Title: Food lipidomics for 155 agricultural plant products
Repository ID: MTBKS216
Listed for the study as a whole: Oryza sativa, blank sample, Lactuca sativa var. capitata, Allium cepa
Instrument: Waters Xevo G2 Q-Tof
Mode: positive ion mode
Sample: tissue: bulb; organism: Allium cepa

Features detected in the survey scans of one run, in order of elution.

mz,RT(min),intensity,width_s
671.450,9.38,2.8e2,1
188.197,9.39,5.2e2,2
1373.313,9.39,4.9e2,2
392.287,9.39,4.8e2,3
785.512,9.39,4.0e2,4
688.491,9.39,5.5e2,3
736.654,9.39,5.0e2,1
830.779,9.39,4.8e2,1
1371.267,9.39,4.3e2,3
710.479,9.39,2.6e2,3
714.493,9.39,2.5e2,5
735.674,9.39,9.4e2,3
1372.265,9.39,6.3e2,5
338.341,9.39,3.4e2,5
700.604,9.39,2.8e2,3
990.934,9.40,2.7e2,3
690.501,9.40,5.8e2,4
945.836,9.40,3.5e2,3
942.835,9.41,6.2e2,2
783.524,9.41,4.3e2,3
169.133,9.41,3.1e2,2
715.581,9.41,2.7e2,2
369.349,9.42,8.2e2,2
782.552,9.42,3.4e2,2
198.161,9.42,2.7e2,2
338.334,9.42,4.5e2,2
972.864,9.42,4.1e2,2
831.760,9.43,7.1e2,1
735.666,9.43,5.1e2,2
167.038,9.43,3.8e2,3
699.589,9.43,2.4e2,3
830.770,9.43,6.3e2,4
904.845,9.43,3.9e2,2
946.868,9.43,2.5e2,3
971.874,9.44,8.7e2,3
957.870,9.44,7.4e2,3
785.522,9.44,3.4e2,3
163.141,9.44,2.4e2,1
398.385,9.44,9.5e2,2
338.350,9.44,3.2e2,2
